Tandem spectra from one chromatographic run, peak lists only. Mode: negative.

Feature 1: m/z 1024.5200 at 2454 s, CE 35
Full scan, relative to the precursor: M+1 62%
MZ <- c(319.361, 364.351, 397.337, 414.197, 416.408, 474.371, 493.257, 505.419, 511.333, 518.419, 522.230, 529.547, 570.232, 607.468, 659.424, 667.381, 676.468, 677.472, 755.422, 756.426, 762.485, 763.522, 773.424, 869.495, 877.958, 887.545, 962.540, 1006.557)
rel <- c(3, 11, 9, 4, 4, 6, 5, 5, 5, 100, 11, 5, 5, 16, 6, 12, 17, 4, 31, 7, 78, 11, 18, 54, 5, 5, 10, 11)

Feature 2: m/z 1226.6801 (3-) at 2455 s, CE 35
MZ <- c(867.678, 954.271, 962.508, 963.417, 1002.583, 1122.334, 1177.926, 1183.411, 1196.647, 1199.753, 1205.014, 1205.837, 1207.099, 1210.472, 1211.180, 1211.922, 1212.785, 1213.574, 1294.183, 1314.693, 1315.475, 1340.765, 1341.446, 1349.502, 1350.454, 1523.550, 1735.968, 1736.981)
rel <- c(12, 7, 8, 20, 8, 7, 9, 18, 7, 8, 13, 12, 23, 17, 100, 9, 20, 21, 7, 14, 30, 7, 7, 8, 18, 12, 18, 13)

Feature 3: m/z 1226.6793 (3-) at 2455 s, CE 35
MZ <- c(651.494, 867.763, 954.419, 962.796, 963.664, 1052.147, 1168.763, 1173.294, 1177.285, 1183.240, 1197.173, 1203.203, 1205.124, 1207.079, 1211.120, 1212.960, 1293.861, 1306.462, 1314.782, 1315.518, 1349.815, 1358.400, 1465.781, 1514.746, 1523.148, 1735.952, 1736.951, 1984.672)
rel <- c(5, 16, 5, 14, 9, 6, 10, 9, 10, 21, 10, 8, 28, 20, 100, 34, 6, 6, 22, 23, 15, 5, 8, 5, 7, 13, 11, 55)

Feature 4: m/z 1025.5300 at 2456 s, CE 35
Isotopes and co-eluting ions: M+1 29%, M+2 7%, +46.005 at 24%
MZ <- c(364.260, 474.477, 505.303, 511.404, 518.365, 519.487, 522.456, 570.492, 607.394, 608.415, 659.222, 667.437, 676.359, 677.536, 755.492, 756.555, 757.533, 762.461, 763.560, 773.463, 774.466, 869.500, 870.550, 887.715, 962.682, 963.638, 1006.694, 1007.571)
rel <- c(11, 6, 13, 9, 100, 26, 11, 10, 13, 6, 10, 6, 18, 11, 21, 20, 7, 72, 34, 29, 15, 58, 23, 7, 14, 7, 15, 8)

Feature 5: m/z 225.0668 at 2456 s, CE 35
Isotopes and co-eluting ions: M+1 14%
MZ <- c(181.039)
rel <- c(100)

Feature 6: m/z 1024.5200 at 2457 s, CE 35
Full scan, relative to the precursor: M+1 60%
MZ <- c(358.342, 364.317, 375.343, 414.353, 416.431, 421.224, 474.207, 493.434, 505.310, 511.326, 518.357, 522.285, 607.410, 649.414, 659.367, 667.340, 676.478, 677.403, 755.423, 756.491, 762.448, 763.475, 773.493, 869.496, 887.460, 962.524, 980.616, 1006.394)
rel <- c(4, 9, 4, 5, 8, 5, 4, 10, 9, 6, 100, 6, 9, 4, 12, 13, 13, 6, 17, 13, 53, 5, 28, 47, 7, 11, 5, 12)

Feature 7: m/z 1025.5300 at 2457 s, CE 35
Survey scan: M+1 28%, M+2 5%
MZ <- c(320.321, 364.362, 397.211, 493.369, 505.368, 511.294, 518.357, 519.426, 522.367, 607.371, 649.460, 659.284, 667.445, 676.302, 677.424, 755.419, 756.398, 762.487, 763.447, 773.530, 774.569, 869.438, 870.402, 887.543, 962.480, 963.594, 1006.431, 1007.549)
rel <- c(6, 12, 7, 7, 11, 11, 100, 23, 7, 11, 6, 13, 7, 15, 20, 19, 20, 57, 37, 30, 16, 52, 33, 9, 11, 10, 19, 13)

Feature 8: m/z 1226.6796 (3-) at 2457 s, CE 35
MZ <- c(867.751, 948.093, 963.408, 1002.611, 1168.937, 1177.414, 1183.237, 1183.881, 1197.238, 1200.583, 1203.098, 1204.988, 1205.646, 1207.081, 1209.424, 1211.208, 1212.795, 1213.435, 1306.525, 1315.046, 1315.941, 1341.156, 1350.275, 1465.680, 1515.014, 1523.278, 1735.939, 1737.055)
rel <- c(11, 6, 20, 6, 8, 7, 16, 11, 5, 6, 8, 10, 10, 15, 12, 100, 14, 26, 6, 26, 13, 12, 11, 10, 6, 7, 14, 13)

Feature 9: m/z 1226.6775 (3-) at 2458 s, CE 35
MZ <- c(867.755, 948.184, 962.925, 963.667, 1002.680, 1167.746, 1169.062, 1173.551, 1177.376, 1183.317, 1203.157, 1205.228, 1206.835, 1209.325, 1211.053, 1212.976, 1294.144, 1306.642, 1315.014, 1315.845, 1341.080, 1349.698, 1350.298, 1465.893, 1505.643, 1514.735, 1736.015, 1737.172)
rel <- c(11, 7, 24, 7, 7, 6, 7, 7, 9, 19, 6, 23, 13, 8, 100, 38, 8, 6, 40, 7, 6, 7, 13, 8, 9, 6, 15, 9)

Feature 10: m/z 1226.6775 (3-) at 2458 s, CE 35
MZ <- c(651.488, 867.881, 962.884, 963.694, 1052.400, 1173.332, 1177.657, 1183.543, 1197.238, 1199.879, 1203.002, 1205.197, 1205.928, 1207.079, 1210.907, 1211.527, 1212.855, 1213.712, 1294.135, 1315.076, 1315.956, 1341.401, 1350.042, 1465.726, 1505.541, 1736.033, 1737.066, 1987.854)
rel <- c(11, 18, 23, 25, 9, 10, 14, 30, 16, 9, 14, 25, 14, 33, 92, 100, 34, 23, 8, 43, 20, 15, 23, 10, 10, 18, 20, 9)

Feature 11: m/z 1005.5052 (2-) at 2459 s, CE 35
MZ <- c(983.777)
rel <- c(100)

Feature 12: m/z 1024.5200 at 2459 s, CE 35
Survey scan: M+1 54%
MZ <- c(320.146, 358.278, 364.306, 414.395, 416.431, 421.334, 474.488, 493.401, 505.460, 511.375, 518.445, 522.356, 563.363, 607.477, 649.484, 659.396, 667.460, 676.421, 677.488, 755.373, 756.620, 762.473, 763.538, 773.442, 869.467, 887.634, 962.636, 1006.503)
rel <- c(6, 6, 16, 6, 5, 8, 10, 5, 10, 6, 100, 8, 5, 15, 8, 21, 16, 18, 6, 20, 8, 75, 5, 34, 50, 8, 10, 16)

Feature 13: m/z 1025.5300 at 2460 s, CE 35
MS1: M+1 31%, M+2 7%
MZ <- c(364.369, 414.340, 474.513, 493.288, 505.247, 511.429, 518.345, 519.383, 522.341, 570.428, 607.389, 659.276, 667.506, 676.457, 677.413, 755.354, 756.443, 762.478, 763.427, 773.402, 774.482, 869.521, 870.616, 887.564, 962.512, 963.466, 1006.440, 1007.553)
rel <- c(12, 6, 6, 5, 10, 10, 100, 18, 9, 5, 12, 11, 9, 17, 10, 17, 13, 57, 27, 25, 13, 55, 19, 8, 8, 5, 16, 9)

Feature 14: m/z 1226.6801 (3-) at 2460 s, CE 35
MZ <- c(867.855, 948.246, 962.912, 963.622, 1014.586, 1167.218, 1169.000, 1177.780, 1183.477, 1197.044, 1203.490, 1205.418, 1207.048, 1210.833, 1211.495, 1212.602, 1213.322, 1306.399, 1315.091, 1315.854, 1341.090, 1350.012, 1350.800, 1505.503, 1514.542, 1523.099, 1735.917, 1736.918)
rel <- c(23, 10, 38, 19, 11, 9, 13, 12, 34, 13, 12, 34, 23, 100, 87, 12, 44, 10, 49, 18, 14, 17, 11, 14, 13, 14, 21, 21)

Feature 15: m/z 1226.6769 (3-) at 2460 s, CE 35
MZ <- c(651.398, 867.599, 868.312, 948.234, 962.852, 963.567, 1002.456, 1014.549, 1052.430, 1173.150, 1177.306, 1182.983, 1183.587, 1203.101, 1205.102, 1206.934, 1211.047, 1212.948, 1294.003, 1315.035, 1315.708, 1341.039, 1350.098, 1499.428, 1505.562, 1514.493, 1735.930, 1737.135)
rel <- c(6, 11, 7, 7, 15, 11, 6, 9, 6, 7, 7, 6, 15, 11, 17, 22, 100, 41, 8, 37, 9, 7, 19, 5, 6, 6, 18, 12)

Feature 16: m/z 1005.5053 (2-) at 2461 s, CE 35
MZ <- c(983.797)
rel <- c(100)

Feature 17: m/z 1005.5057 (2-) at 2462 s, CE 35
MZ <- c(983.512, 984.181, 1985.261)
rel <- c(100, 3, 4)

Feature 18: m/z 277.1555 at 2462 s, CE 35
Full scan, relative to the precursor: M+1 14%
MZ <- c(102.938, 129.006, 130.070, 141.003, 147.071, 164.000, 233.177)
rel <- c(5, 98, 2, 3, 81, 100, 55)

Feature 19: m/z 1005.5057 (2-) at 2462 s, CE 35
MZ <- c(984.002)
rel <- c(100)

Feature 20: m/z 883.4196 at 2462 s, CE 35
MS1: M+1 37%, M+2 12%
MZ <- c(256.108, 332.139, 349.260, 467.332, 513.314, 608.373, 626.485, 736.475, 737.346, 754.489, 821.373, 839.615, 865.447)
rel <- c(4, 5, 61, 4, 27, 7, 11, 5, 8, 6, 4, 2, 100)

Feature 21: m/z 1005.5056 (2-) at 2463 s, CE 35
MZ <- c(983.784)
rel <- c(100)

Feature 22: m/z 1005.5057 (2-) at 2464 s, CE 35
MZ <- c(947.032, 983.529, 984.198, 986.908, 995.707)
rel <- c(3, 100, 2, 3, 2)

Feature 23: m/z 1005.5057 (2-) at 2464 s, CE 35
MZ <- c(983.928, 984.624)
rel <- c(100, 19)

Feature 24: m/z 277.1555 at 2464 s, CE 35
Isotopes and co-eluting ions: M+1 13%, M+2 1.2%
MZ <- c(102.919, 129.054, 130.003, 141.141, 147.054, 164.036, 233.185, 259.132)
rel <- c(5, 100, 3, 2, 71, 87, 60, 2)

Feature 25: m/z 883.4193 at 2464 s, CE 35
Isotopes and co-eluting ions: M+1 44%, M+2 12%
MZ <- c(256.137, 332.318, 349.218, 350.273, 467.367, 512.363, 513.301, 608.274, 626.414, 736.527, 737.374, 754.320, 821.394, 865.445)
rel <- c(7, 4, 73, 2, 4, 3, 23, 6, 11, 4, 7, 5, 5, 100)

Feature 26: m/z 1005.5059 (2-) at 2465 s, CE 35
MZ <- c(947.392, 983.537, 984.180, 986.927)
rel <- c(7, 100, 3, 3)

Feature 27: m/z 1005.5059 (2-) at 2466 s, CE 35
MZ <- c(983.996)
rel <- c(100)

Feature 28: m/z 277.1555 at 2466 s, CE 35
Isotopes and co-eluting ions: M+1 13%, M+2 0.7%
MZ <- c(103.061, 111.951, 128.999, 130.090, 141.138, 147.019, 163.965, 233.241)
rel <- c(3, 2, 100, 3, 3, 80, 94, 50)

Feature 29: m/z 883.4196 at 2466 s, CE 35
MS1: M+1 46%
MZ <- c(256.175, 332.253, 349.281, 467.254, 512.577, 513.454, 607.684, 608.418, 626.523, 736.392, 737.376, 754.504, 821.506, 865.446)
rel <- c(4, 3, 59, 4, 4, 20, 4, 5, 10, 4, 7, 3, 5, 100)

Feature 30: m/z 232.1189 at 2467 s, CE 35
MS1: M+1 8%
MZ <- c(130.997, 188.121)
rel <- c(7, 100)

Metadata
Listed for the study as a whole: food metagenome, blank sample
MS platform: LTQ-FT (Thermo Fisher Scientific)
Run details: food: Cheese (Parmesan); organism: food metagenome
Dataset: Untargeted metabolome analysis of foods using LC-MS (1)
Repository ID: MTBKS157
